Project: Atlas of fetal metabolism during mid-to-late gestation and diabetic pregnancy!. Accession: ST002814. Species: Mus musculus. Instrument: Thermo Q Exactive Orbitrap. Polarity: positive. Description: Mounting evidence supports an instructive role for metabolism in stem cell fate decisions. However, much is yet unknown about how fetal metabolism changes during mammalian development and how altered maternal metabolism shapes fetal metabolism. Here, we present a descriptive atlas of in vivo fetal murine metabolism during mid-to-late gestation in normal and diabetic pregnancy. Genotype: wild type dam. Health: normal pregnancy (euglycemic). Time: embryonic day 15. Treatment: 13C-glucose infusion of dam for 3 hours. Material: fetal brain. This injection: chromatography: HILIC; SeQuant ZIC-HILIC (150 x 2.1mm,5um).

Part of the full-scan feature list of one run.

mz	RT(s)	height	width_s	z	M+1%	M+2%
810.1305	397	4.2e4	19	-	-	-
104.0434	397	3.7e4	26	-	-	-
168.0765	397	3.6e4	35	-	-	-
164.0916	397	3.5e4	57	-	-	-
100.0760	397	3.3e4	48	-	-	-
158.0810	397	3.3e4	51	-	-	-
252.1437	397	3.0e4	38	-	-	-
283.2819	397	2.9e4	35	-	-	-
295.1132	397	2.7e4	19	-	-	-
193.1332	397	2.7e4	32	-	-	-
391.2832	397	2.1e4	32	-	-	-
212.1202	397	1.9e4	22	-	-	-
118.1207	397	1.9e4	19	-	-	-
190.0344	397	1.9e4	22	-	-	-
220.1174	397	1.8e4	28	-	-	-
272.1335	397	1.8e4	19	-	-	-
180.0441	397	1.6e4	19	-	-	-
146.0269	397	1.6e4	16	-	-	-
169.1222	397	1.5e4	13	-	-	-
234.1081	397	1.3e4	25	-	-	-
225.0713	401	1.3e5	35	-	-	-
256.1650	401	1.0e5	66	-	-	-
204.0976	401	9.2e4	22	1	20	-
210.0607	401	7.7e4	22	-	-	-
198.0970	401	7.2e4	38	-	-	-
76.0399	401	6.5e4	54	-	-	-
183.0432	401	5.9e4	25	-	-	-
203.0742	401	5.0e4	28	-	-	-
248.1122	401	4.9e4	22	-	-	-
330.1287	401	4.5e4	19	-	-	-
204.0776	401	3.8e4	28	-	-	-
208.0450	401	3.7e4	32	-	-	-
277.0887	401	3.4e4	29	-	-	-
104.0988	401	3.1e4	38	-	-	-
174.0395	401	3.1e4	32	-	-	-
261.1549	401	2.6e4	16	-	-	-
401.1754	401	2.6e4	19	-	-	-
286.1485	401	2.4e4	13	-	-	-
192.0863	401	2.3e4	13	-	-	-
220.0635	401	2.3e4	16	-	-	-
289.0482	401	2.2e4	19	-	-	-
166.0859	401	2.2e4	32	-	-	-
207.1078	401	1.8e4	13	-	-	-
171.1377	401	1.6e4	28	-	-	-
236.1125	401	1.5e4	25	-	-	-
211.0881	404	1.5e5	19	-	-	-
212.1294	404	1.5e5	41	-	-	-
384.1488	404	8.7e4	32	-	-	-
344.0887	404	7.0e4	32	-	-	-
200.1127	404	6.4e4	19	-	-	-
228.1073	404	4.5e4	45	-	-	-
208.0781	404	4.5e4	22	-	-	-
487.2120	404	2.8e4	16	-	-	-
192.0653	404	2.8e4	19	-	-	-
190.1184	404	1.8e4	13	-	-	-
445.1639	404	1.7e4	19	-	-	-
247.0782	404	1.7e4	19	-	-	-
212.1755	407	2.2e5	31	-	-	-
120.0790	407	1.8e5	28	-	-	-
212.0865	407	1.5e5	29	-	-	-
212.1048	407	1.3e5	25	-	-	-
176.1279	407	9.1e4	22	-	-	-
350.1012	407	8.5e4	19	-	-	-
440.2048	407	8.0e4	51	-	-	-
288.1378	407	7.4e4	22	-	-	-
219.0973	407	5.9e4	22	-	-	-
260.1713	407	4.6e4	22	-	-	-
574.0933	407	4.6e4	22	-	-	-
366.1152	407	4.2e4	12	-	-	-
209.0768	407	3.9e4	38	-	-	-
301.1419	407	3.0e4	16	-	-	-
254.1141	407	2.9e4	16	-	-	-
246.1332	407	2.7e4	38	-	-	-
261.1376	407	2.1e4	12	-	-	-
210.0969	407	1.8e4	29	-	-	-
280.2628	407	1.6e4	19	-	-	-
406.1311	410	2.2e5	25	1	17	-
233.0628	410	1.8e5	22	-	-	-
212.0142	410	1.7e5	19	-	-	-
282.1177	410	1.6e5	22	1	31	17
252.1074	410	1.3e5	22	-	-	-
205.1181	410	1.2e5	22	-	-	-
164.0292	410	9.9e4	22	-	-	-
274.0903	410	9.0e4	22	1	30	-
212.0811	410	7.0e4	25	-	-	-
212.1371	410	6.1e4	32	-	-	-
190.0820	410	4.8e4	22	-	-	-
255.1173	410	4.7e4	16	-	-	-
189.1062	410	4.6e4	28	-	-	-
372.0830	410	4.2e4	22	-	-	-
302.1438	410	4.1e4	16	-	-	-
441.1542	410	4.0e4	19	-	-	-
89.1078	410	3.7e4	25	-	-	-
212.0501	410	3.6e4	19	-	-	-
280.1093	410	3.4e4	16	-	-	-
310.1201	410	3.2e4	12	-	-	-
221.0420	410	3.2e4	19	-	-	-
323.9977	410	3.2e4	13	-	-	-
360.1390	410	2.4e4	16	-	-	-
138.5994	410	2.1e4	12	-	-	-
178.0710	410	2.0e4	16	-	-	-
120.0829	413	1.6e5	19	-	-	-
380.1506	413	1.5e5	16	-	-	-
198.0427	413	1.2e5	19	-	-	-
181.0329	413	1.2e5	13	-	-	-
120.0727	413	1.2e5	16	-	-	-
120.0548	413	1.2e5	16	-	-	-
193.0946	413	1.1e5	22	-	-	-
314.0840	413	9.6e4	16	-	-	-
174.0760	413	8.9e4	16	-	-	-
503.2075	413	8.4e4	16	-	-	-
84.0449	413	7.1e4	16	-	-	-
236.0728	413	6.8e4	22	-	-	-
304.0994	413	6.4e4	19	-	-	-
213.0846	413	6.0e4	16	-	-	-
234.0663	413	5.6e4	19	-	-	-
176.0915	413	5.2e4	42	-	-	-
346.1237	413	5.2e4	16	-	-	-
253.1109	413	4.7e4	16	-	-	-
411.1600	413	4.6e4	13	-	-	-
208.0636	413	4.2e4	16	-	-	-
102.0825	413	3.7e4	16	-	-	-
327.1028	413	3.5e4	19	-	-	-
209.0684	413	3.5e4	22	-	-	-
102.0280	413	3.5e4	13	-	-	-
235.0695	413	3.5e4	12	-	-	-
332.0741	413	3.1e4	22	-	-	-
187.1075	413	3.0e4	16	-	-	-
168.0686	413	3.0e4	29	-	-	-
102.0439	413	2.8e4	16	-	-	-
196.0803	413	2.3e4	32	-	-	-
733.5540	413	1.9e4	19	-	-	-
203.0523	416	2.1e5	42	-	-	-
358.1966	416	1.8e5	19	1	18	-
310.1124	416	1.8e5	19	-	-	-
212.0109	416	1.7e5	28	-	-	-
332.0946	416	1.5e5	13	-	-	-
189.0867	416	1.4e5	16	-	-	-
401.2135	416	1.2e5	19	1	21	-
212.0631	416	1.2e5	32	-	-	-
239.1234	416	1.1e5	13	-	-	-
396.1281	416	1.0e5	16	-	-	-
312.1160	416	8.3e4	13	-	-	-
232.0424	416	8.2e4	25	-	-	-
429.1705	416	7.6e4	13	-	-	-
212.0536	416	6.7e4	22	-	-	-
311.1077	416	5.5e4	19	-	-	-
230.0268	416	4.9e4	32	-	-	-
292.1022	416	4.8e4	19	-	-	-
212.0781	416	4.2e4	32	-	-	-
219.0262	416	4.1e4	22	-	-	-
300.1284	416	4.0e4	16	-	-	-
392.1200	416	3.5e4	16	-	-	-
432.2364	416	3.1e4	54	-	-	-
382.1995	416	2.8e4	32	-	-	-
216.0863	416	2.7e4	16	-	-	-
195.1224	416	2.6e4	32	-	-	-
135.0666	416	2.0e4	35	-	-	-
279.0471	419	1.9e5	16	-	-	-
188.1028	419	1.8e5	22	-	-	-
272.1427	419	1.5e5	13	-	-	-
223.0808	419	1.1e5	16	-	-	-
148.0602	419	1.1e5	16	-	-	-
267.1261	419	1.1e5	13	-	-	-
474.1606	419	8.8e4	13	-	-	-
250.1499	419	7.6e4	16	-	-	-
231.0973	419	5.5e4	28	-	-	-
209.0725	419	4.4e4	22	-	-	-
258.0874	422	2.1e5	15	-	-	-
184.0731	422	1.8e5	19	-	-	-
104.1073	422	1.8e5	12	-	-	-
385.1530	422	1.7e5	13	-	-	-
328.1138	422	8.8e4	9	-	-	-
139.0177	422	7.8e4	60	-	-	-
146.1650	422	5.5e4	48	-	-	-
469.1968	426	1.8e5	13	-	-	-
98.9836	426	1.1e5	12	-	-	-
86.0605	426	1.0e5	28	-	-	-
495.1083	429	1.9e5	12	-	-	-
90.0645	432	1.1e5	27	-	-	-
257.0796	438	2.2e5	21	-	-	-
301.1264	438	1.8e5	18	-	-	-
90.0460	438	1.3e5	30	-	-	-
90.0324	438	1.1e5	27	-	-	-
715.1257	441	2.2e5	15	-	-	-
507.1196	441	2.1e5	12	-	-	-
257.0908	441	2.0e5	12	-	-	-
263.2589	441	1.5e5	15	-	-	-
628.0768	441	1.3e5	15	-	-	-
91.2858	443	1.7e5	30	-	-	-
263.1903	443	1.1e5	12	-	-	-
115.0501	443	1.0e5	24	-	-	-
249.1553	446	1.2e5	27	-	-	-
147.0864	450	2.0e5	16	-	-	-
485.0699	450	1.3e5	15	-	-	-
508.1036	450	7.5e4	16	-	-	-
126.0077	453	2.1e5	22	-	-	-
295.1517	453	1.4e5	12	-	-	-
102.1283	453	1.1e5	18	-	-	-
768.1196	453	9.4e4	19	-	-	-
367.1490	453	9.0e4	19	-	-	-
187.1259	453	7.4e4	22	-	-	-
87.0446	456	2.1e5	9	-	-	-
358.1633	456	1.8e5	15	-	-	-
192.0499	456	1.3e5	19	-	-	-
177.0389	459	9.3e4	19	-	-	-
230.1397	459	7.7e4	24	-	-	-
130.0115	459	6.9e4	16	-	-	-
256.1648	459	4.8e4	15	-	-	-
106.0497	462	1.8e5	12	-	-	-
683.1330	462	1.3e5	12	-	-	-
108.0831	462	7.9e4	12	-	-	-
266.1228	462	7.5e4	12	-	-	-
558.1188	462	7.3e4	16	-	-	-
250.1393	462	7.2e4	12	-	-	-
139.0178	462	5.3e4	15	-	-	-
212.0607	462	5.0e4	12	-	-	-
361.1820	465	1.3e5	18	-	-	-
179.0482	465	1.1e5	24	-	-	-
212.1766	465	7.4e4	18	-	-	-
342.2013	465	7.3e4	12	-	-	-
233.0588	465	5.5e4	12	-	-	-
105.0680	468	2.2e5	21	-	-	-
104.0665	468	1.9e5	18	-	-	-
104.0849	468	1.6e5	24	-	-	-
207.1337	468	1.5e5	12	-	-	-
104.0756	468	1.1e5	18	-	-	-
293.1341	468	9.1e4	15	-	-	-
104.0632	468	8.9e4	15	-	-	-
519.1777	468	7.5e4	12	-	-	-
227.1133	468	6.9e4	15	-	-	-
77.0219	468	3.5e4	12	-	-	-
76.0203	468	3.3e4	12	-	-	-
616.1718	471	2.1e5	18	-	-	-
104.0808	471	2.1e5	15	-	-	-
104.0571	471	1.3e5	24	-	-	-
273.0744	471	1.0e5	27	-	-	-
104.0555	471	9.6e4	21	-	-	-
192.0772	471	9.0e4	18	-	-	-
309.1285	471	8.0e4	21	-	-	-
157.0738	471	5.5e4	21	-	-	-
104.0780	474	1.3e5	21	-	-	-
198.0523	474	1.1e5	21	-	-	-
76.0213	474	4.7e4	15	-	-	-
294.0941	477	1.8e5	30	-	-	-
287.1361	477	1.4e5	18	-	-	-
513.1383	477	1.4e5	30	-	-	-
128.0705	477	5.7e4	18	-	-	-
150.0604	477	5.1e4	25	-	-	-
148.0841	477	5.0e4	21	-	-	-
148.0541	480	2.0e5	24	-	-	-
148.1093	480	1.6e5	22	-	-	-
86.0960	480	1.6e5	12	-	-	-
149.0572	480	1.3e5	24	-	-	-
367.0672	480	1.1e5	25	-	-	-
150.0180	480	1.1e5	18	-	-	-
80.9731	480	1.0e5	15	-	-	-
149.0151	480	8.8e4	34	-	-	-
104.0621	480	8.2e4	21	-	-	-
425.0429	480	7.1e4	22	-	-	-
148.0528	480	7.1e4	27	-	-	-
674.2211	480	6.6e4	15	-	-	-
151.0639	480	5.7e4	15	-	-	-
185.1422	483	1.5e5	37	-	-	-
103.0586	483	1.0e5	24	-	-	-
156.0416	483	9.8e4	27	-	-	-
91.7838	483	6.8e4	18	-	-	-
98.9818	483	6.8e4	34	-	-	-
471.1395	483	6.5e4	18	-	-	-
71.0727	483	6.3e4	15	-	-	-
111.0554	483	4.6e4	62	-	-	-
309.0871	486	2.1e5	15	-	-	-
148.0399	486	2.1e5	24	-	-	-
184.1178	486	2.0e5	22	-	-	-
339.1071	486	1.9e5	22	-	-	-
184.0327	486	1.9e5	22	-	-	-
204.1229	486	1.7e5	28	-	-	-
389.1203	486	1.6e5	25	-	-	-
168.0437	486	1.5e5	22	-	-	-
184.2813	486	1.2e5	30	-	-	-
246.0791	486	1.2e5	37	-	-	-
353.1077	486	9.7e4	25	-	-	-
149.0437	486	7.6e4	28	-	-	-
150.0467	486	7.5e4	27	-	-	-
617.1699	486	5.2e4	24	-	-	-
104.1064	486	5.1e4	15	-	-	-
514.1353	486	4.9e4	16	-	-	-
336.1397	489	1.4e5	28	-	-	-
331.0690	489	1.2e5	22	-	-	-
301.1265	489	1.1e5	16	-	-	-
359.1205	489	1.0e5	22	-	-	-
359.1474	489	9.1e4	25	-	-	-
164.0915	489	7.1e4	40	-	-	-
422.2046	489	5.3e4	13	-	-	-
104.1071	489	3.3e4	19	-	-	-
222.0288	493	1.5e5	22	-	-	-
88.0398	496	1.0e5	22	-	-	-
184.0014	496	9.5e4	28	-	-	-
116.0344	496	9.1e4	19	-	-	-
176.1165	496	8.6e4	16	-	-	-
298.0961	496	4.9e4	28	-	-	-
428.1783	499	2.0e5	16	-	-	-
137.0547	499	1.0e5	22	-	-	-
185.1059	499	7.7e4	19	-	-	-
485.1287	499	7.4e4	12	-	-	-
221.1128	499	7.0e4	12	-	-	-
373.1630	499	4.8e4	19	-	-	-
378.0690	502	2.1e5	19	-	-	-
302.0631	502	1.8e5	19	-	-	-
195.0030	502	1.5e5	16	-	-	-
511.0959	502	1.2e5	12	-	-	-
306.0578	502	1.1e5	9	-	-	-
263.0493	502	1.1e5	46	-	-	-
245.5626	502	8.9e4	16	-	-	-
360.1497	502	8.1e4	28	-	-	-
320.0733	502	6.4e4	16	-	-	-
560.0781	502	6.1e4	13	-	-	-
187.0187	502	5.5e4	19	-	-	-
271.1033	502	5.4e4	12	-	-	-
238.0919	502	5.0e4	19	-	-	-
198.0128	502	4.8e4	16	-	-	-
248.0527	502	4.2e4	19	-	-	-
308.0650	502	4.0e4	13	-	-	-
321.0769	502	2.9e4	13	-	-	-
359.0960	505	1.6e5	19	-	-	-
282.1179	505	1.3e5	19	-	-	-
431.0719	505	1.3e5	19	-	-	-
112.0508	505	9.4e4	19	-	-	-
193.0577	505	8.6e4	19	-	-	-
275.0521	505	8.6e4	19	-	-	-
400.2434	505	8.0e4	319	-	-	-
88.1125	505	7.6e4	19	-	-	-
310.1125	505	4.8e4	16	-	-	-
154.0442	505	3.4e4	646	-	-	-
140.0105	505	3.0e4	19	-	-	-
249.0633	505	2.5e4	19	-	-	-
172.0718	508	9.2e4	25	-	-	-
700.1491	508	8.6e4	13	-	-	-
164.0553	508	7.5e4	22	-	-	-
406.0381	508	5.7e4	13	-	-	-
340.0272	508	5.0e4	25	-	-	-
423.1822	508	2.7e4	44	-	-	-
141.1134	508	2.6e4	70	-	-	-
83.0609	508	1.9e4	126	-	-	-
384.0559	511	2.2e5	16	1	21	-
212.1230	511	1.2e5	22	-	-	-
205.0817	511	1.2e5	22	-	-	-
216.0139	511	7.4e4	19	-	-	-
387.0658	511	6.2e4	13	-	-	-
606.1440	511	6.0e4	13	-	-	-
325.0426	511	5.8e4	19	-	-	-
313.1749	511	3.4e4	345	-	-	-
455.0750	511	3.4e4	19	-	-	-
332.1559	511	3.2e4	13	-	-	-
248.1696	511	2.4e4	54	-	-	-
280.2627	511	1.8e4	19	-	-	-
213.0399	514	2.1e5	19	-	-	-
234.0246	514	2.0e5	19	-	-	-
290.0198	514	2.0e5	16	-	-	-
519.1260	514	1.6e5	16	-	-	-
445.0602	514	1.2e5	16	-	-	-
315.1057	514	9.1e4	16	-	-	-
279.6856	514	6.1e4	25	-	-	-
656.0961	514	6.0e4	13	-	-	-
195.0163	514	5.5e4	19	-	-	-
483.0450	514	5.3e4	13	-	-	-
630.0704	514	5.0e4	19	-	-	-
442.1845	514	4.9e4	16	-	-	-
422.0350	514	4.6e4	13	-	-	-
138.0548	514	4.0e4	19	-	-	-
614.1081	514	3.4e4	16	-	-	-
275.0384	514	2.9e4	13	-	-	-
249.9987	514	2.4e4	16	-	-	-
288.1184	514	2.3e4	13	-	-	-
318.1294	514	1.9e4	29	-	-	-
168.0654	514	1.9e4	22	-	-	-
190.1072	518	2.0e5	315	-	-	-
639.0714	518	1.8e5	16	-	-	-
146.0269	518	1.1e5	22	-	-	-
615.1533	518	9.4e4	19	-	-	-
180.0866	518	7.6e4	22	-	-	-
260.0526	518	7.4e4	16	-	-	-
109.0763	518	5.5e4	22	-	-	-
255.0640	518	5.3e4	16	-	-	-
491.0318	518	3.6e4	19	-	-	-
348.0694	518	3.4e4	32	-	-	-
168.0288	518	3.2e4	16	-	-	-
367.1122	518	3.0e4	16	-	-	-
639.1230	518	3.0e4	16	-	-	-
175.0824	518	2.9e4	19	-	-	-
197.0384	518	2.9e4	16	-	-	-
450.0178	518	2.7e4	19	-	-	-
431.0454	518	2.6e4	16	-	-	-
760.5822	518	2.5e4	25	-	-	-
422.2236	518	2.3e4	22	-	-	-
307.9458	518	2.3e4	22	-	-	-
188.0317	518	2.2e4	13	-	-	-
564.0971	521	1.5e5	13	-	-	-
749.1067	521	1.1e5	16	1	31	-
213.0942	521	8.9e4	122	-	-	-
